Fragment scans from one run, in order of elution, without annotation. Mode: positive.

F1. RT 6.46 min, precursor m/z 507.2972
172.9598 [1101]
174.9350 [876]
184.8867 [1865]
256.9269 [1124]
267.1650 [831]
297.9902 [899]
326.9195 [989]
355.1498 [876]
359.2045 [944]
438.2674 [854]
446.2589 [1124]
502.7110 [831]
505.3202 [1124]
507.2971 [10000]

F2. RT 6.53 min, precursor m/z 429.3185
90.9767 [3884]
130.1643 [511]
135.0801 [282]
153.0237 [480]
158.9665 [3142]
160.9725 [470]
184.8785 [323]
188.0595 [292]
235.0104 [574]
261.1317 [323]
424.3717 [261]
427.1854 [345]
427.3032 [334]
429.3211 [10000]

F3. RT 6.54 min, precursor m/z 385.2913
137.0935 [516]
149.0440 [539]
166.0548 [357]
207.0321 [887]
223.0639 [1411]
225.0432 [2268]
227.0237 [493]
265.0149 [288]
269.1379 [379]
281.0532 [1245]
283.0318 [357]
299.0628 [668]
383.2773 [842]
385.2917 [10000]

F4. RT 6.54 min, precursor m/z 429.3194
90.9768 [3711]
105.0721 [274]
119.0872 [235]
146.0818 [362]
158.9648 [3105]
174.1830 [450]
226.9543 [1176]
257.1952 [264]
305.1368 [480]
311.3017 [343]
315.1255 [206]
317.2999 [402]
427.3024 [235]
429.3177 [10000]

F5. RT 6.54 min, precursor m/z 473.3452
136.9703 [335]
175.1097 [287]
200.9512 [2321]
205.0381 [271]
227.1985 [789]
300.0892 [311]
305.1557 [542]
317.2852 [223]
388.1934 [199]
415.3047 [463]
432.2526 [215]
468.0098 [255]
471.3295 [1005]
473.3446 [10000]

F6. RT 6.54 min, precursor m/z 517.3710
128.9522 [1259]
157.0672 [709]
179.9201 [585]
185.8940 [780]
225.2487 [745]
234.0005 [603]
267.1576 [762]
280.2552 [620]
280.9118 [674]
294.9386 [869]
427.1674 [692]
515.2662 [638]
515.3274 [603]
517.3745 [10000]

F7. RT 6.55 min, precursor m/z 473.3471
90.9752 [432]
119.0137 [391]
119.0850 [432]
133.9870 [432]
200.9514 [1646]
205.0452 [463]
217.0648 [432]
226.9499 [844]
250.1777 [494]
263.1235 [473]
406.3915 [411]
415.3080 [443]
427.3089 [545]
473.3433 [10000]

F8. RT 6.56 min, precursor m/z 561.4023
128.9528 [1904]
158.9648 [877]
179.0304 [952]
226.9509 [1704]
286.8255 [1128]
288.8455 [1103]
289.9027 [1203]
309.0299 [1078]
310.3054 [1103]
420.8997 [977]
504.3572 [1053]
558.4339 [1554]
559.4106 [2507]
561.3964 [10000]

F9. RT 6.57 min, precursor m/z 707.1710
90.9724 [1680]
124.9994 [1094]
184.0748 [4961]
218.9213 [1094]
226.9479 [2061]
310.9210 [1171]
319.2362 [891]
373.2136 [1069]
493.7339 [916]
567.2904 [942]
652.9230 [865]
668.9910 [865]
703.4510 [2622]
707.1665 [10000]

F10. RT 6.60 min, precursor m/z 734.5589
184.0746 [10000]
209.0437 [942]
226.9495 [2397]
258.9105 [697]
264.9274 [717]
404.9111 [820]
416.9531 [738]
434.9952 [840]
465.2950 [738]
553.0521 [758]
598.9327 [758]
624.8610 [758]
639.0256 [984]
728.8212 [717]

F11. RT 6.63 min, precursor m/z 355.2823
80.9493 [898]
80.9834 [923]
99.0257 [898]
113.0409 [972]
131.0523 [1047]
134.0704 [898]
148.9357 [1047]
161.1054 [1296]
169.0878 [898]
309.1738 [1147]
313.7747 [948]
315.2264 [1047]
353.2635 [2045]
355.2808 [10000]

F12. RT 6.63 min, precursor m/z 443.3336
118.9722 [370]
128.9509 [344]
174.9892 [625]
213.0547 [574]
224.8758 [255]
271.0930 [446]
284.8387 [370]
304.8797 [765]
316.2243 [804]
377.2433 [421]
422.2684 [459]
441.3155 [1071]
443.3337 [10000]

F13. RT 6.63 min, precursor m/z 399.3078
123.0836 [429]
128.9559 [316]
164.0826 [418]
186.8968 [452]
225.1423 [260]
227.0288 [282]
284.8460 [656]
317.6963 [282]
325.1305 [339]
342.2638 [429]
397.2883 [1006]
399.3099 [10000]

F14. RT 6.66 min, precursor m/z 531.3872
90.9762 [274]
158.9651 [224]
200.9525 [315]
219.1072 [135]
224.8893 [200]
231.7354 [152]
268.2607 [132]
283.2629 [122]
302.8589 [142]
330.1078 [122]
418.2532 [166]
469.8019 [129]
529.3729 [176]
531.3872 [10000]

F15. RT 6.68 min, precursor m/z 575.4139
158.9675 [231]
164.9288 [244]
177.0495 [290]
185.8843 [271]
188.9136 [231]
190.9233 [244]
242.8578 [455]
260.8799 [231]
369.1573 [323]
456.2442 [350]
490.0129 [297]
503.1953 [244]
550.3005 [257]
575.4115 [10000]

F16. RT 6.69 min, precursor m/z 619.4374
191.9579 [528]
245.9430 [750]
393.9693 [497]
415.9623 [686]
457.9862 [560]
475.9998 [781]
477.9914 [568]
523.3014 [560]
540.0115 [3518]
541.0330 [583]
558.0210 [1593]
616.5868 [442]
617.4178 [465]
619.4383 [10000]

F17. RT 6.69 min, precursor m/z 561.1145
90.9778 [8029]
130.1602 [7048]
184.8928 [5735]
207.0244 [5899]
209.0843 [5735]
225.0385 [7213]
240.9152 [5899]
392.2825 [7865]
417.0268 [6392]
439.1359 [6884]
501.3866 [8194]
502.3229 [6227]
557.4896 [6063]
561.1179 [10000]

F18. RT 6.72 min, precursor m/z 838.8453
90.9792 [1456]
128.9537 [871]
158.9621 [901]
184.0724 [1081]
200.9501 [1606]
226.9518 [10000]
362.9247 [2688]
430.9287 [1096]
498.8921 [1171]
654.6295 [1246]
656.5964 [2343]
656.6431 [1306]
657.5889 [826]
780.5855 [2583]

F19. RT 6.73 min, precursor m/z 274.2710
86.0586 [785]
88.0765 [1626]
106.0830 [1327]
111.0465 [1047]
125.0881 [897]
165.0556 [598]
173.0829 [804]
213.2423 [580]
235.0480 [916]
254.2499 [1028]
258.1954 [710]
272.1479 [1159]
272.2054 [748]
274.2748 [10000]

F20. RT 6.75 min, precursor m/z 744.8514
90.9765 [428]
181.1173 [419]
184.0752 [759]
200.9522 [10000]
201.9596 [565]
226.9535 [1091]
263.1401 [389]
336.9245 [2512]
338.9348 [409]
378.9245 [682]
404.9313 [613]
472.8987 [536]
552.9340 [409]
568.1526 [419]

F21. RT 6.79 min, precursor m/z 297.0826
90.9770 [10000]
158.9657 [1118]
184.8892 [5923]
221.0840 [1532]
250.9897 [952]
251.8644 [952]
260.1202 [1056]
265.0203 [2568]
266.9976 [1221]
267.9969 [952]
279.1522 [1180]
281.0479 [2690]
283.0299 [6626]
285.0320 [1077]

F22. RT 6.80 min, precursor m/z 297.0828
90.9764 [10000]
95.0543 [1232]
111.1156 [786]
158.9666 [2590]
162.9063 [786]
182.8962 [768]
184.8890 [5234]
196.0860 [768]
207.1422 [1000]
225.0435 [875]
237.1063 [768]
248.9856 [1339]
281.0508 [3000]
283.0341 [964]

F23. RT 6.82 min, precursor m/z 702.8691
90.9773 [808]
158.9638 [1897]
184.0723 [651]
184.8917 [505]
226.9516 [10000]
291.9256 [516]
294.8709 [909]
362.9313 [1774]
430.9170 [898]
437.1829 [561]
564.8153 [561]
636.1763 [516]
698.9757 [561]
701.2682 [528]

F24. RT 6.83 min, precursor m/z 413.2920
90.9763 [3066]
99.1159 [1226]
119.0867 [2376]
180.1756 [1111]
184.9797 [1494]
189.0160 [1801]
201.0455 [1610]
226.1762 [1379]
232.9177 [1917]
239.1549 [1341]
287.0895 [766]
411.0941 [1265]
411.3260 [1763]
413.2923 [10000]

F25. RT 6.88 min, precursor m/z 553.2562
158.9614 [452]
215.0082 [452]
216.9326 [903]
226.9524 [584]
252.1618 [584]
264.2775 [617]
283.2649 [1201]
313.1891 [584]
352.9545 [463]
419.1781 [738]
485.1194 [848]
550.6289 [4482]
551.6270 [1674]
553.2551 [10000]

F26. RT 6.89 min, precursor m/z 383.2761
101.0039 [7712]
136.0723 [9167]
174.9031 [5000]
182.8950 [7500]
184.8861 [6878]
185.1125 [7500]
194.1091 [8126]
223.0289 [6667]
236.0296 [4793]
247.0786 [6667]
249.7539 [4167]
278.1445 [4167]
297.3332 [6878]
381.1767 [10000]

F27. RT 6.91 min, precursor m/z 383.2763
80.9488 [587]
88.8900 [650]
184.8982 [608]
216.7490 [734]
281.1365 [755]
316.1816 [692]
366.3361 [839]
381.1777 [776]
381.2113 [524]
383.2725 [10000]

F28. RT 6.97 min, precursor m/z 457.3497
81.0738 [675]
90.9730 [471]
124.0448 [573]
184.8893 [1287]
203.9001 [471]
252.8739 [1401]
261.1500 [790]
283.2619 [624]
284.1796 [471]
320.8256 [408]
323.1470 [446]
399.1880 [471]
455.3398 [879]
457.3495 [10000]

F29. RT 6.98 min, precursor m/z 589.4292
83.0629 [658]
184.8889 [1002]
200.9528 [688]
250.1791 [1285]
250.8837 [792]
252.8717 [2092]
319.0548 [643]
321.8631 [688]
336.9044 [912]
482.7624 [718]
491.2802 [688]
586.4497 [748]
587.5517 [4678]
589.4302 [10000]

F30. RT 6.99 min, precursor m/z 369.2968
102.0457 [922]
158.9617 [574]
184.0768 [609]
184.8899 [1183]
185.8870 [574]
206.1251 [800]
210.1889 [852]
217.0767 [765]
226.9547 [504]
237.2996 [852]
267.0154 [817]
285.0011 [504]
367.2412 [591]
369.2970 [10000]

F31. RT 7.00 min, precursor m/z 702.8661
90.9775 [1636]
158.9641 [1165]
184.0872 [225]
184.8892 [399]
200.9497 [706]
226.9516 [10000]
260.9156 [361]
291.9023 [217]
294.9413 [293]
362.8536 [336]
362.9245 [1228]
428.8427 [310]
430.8319 [306]
625.4394 [293]

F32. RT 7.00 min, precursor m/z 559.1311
82.9429 [383]
90.9763 [991]
109.1039 [359]
158.9605 [341]
200.9524 [596]
216.9222 [997]
226.9528 [620]
283.2648 [937]
310.9214 [347]
311.2929 [767]
357.0685 [389]
357.1515 [407]
557.4015 [481]
559.1306 [10000]

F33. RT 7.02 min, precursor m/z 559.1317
90.9791 [233]
158.9637 [79]
225.0591 [108]
226.9513 [136]
245.1654 [60]
283.2621 [267]
299.0619 [66]
311.2939 [288]
312.2985 [64]
356.0787 [107]
357.1478 [86]
358.0679 [100]
557.3694 [63]
559.1306 [10000]

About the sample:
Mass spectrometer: maXis
Study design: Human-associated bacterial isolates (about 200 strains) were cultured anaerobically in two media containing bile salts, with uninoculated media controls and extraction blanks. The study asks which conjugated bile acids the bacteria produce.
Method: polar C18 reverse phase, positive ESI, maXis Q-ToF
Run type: blank
Dataset: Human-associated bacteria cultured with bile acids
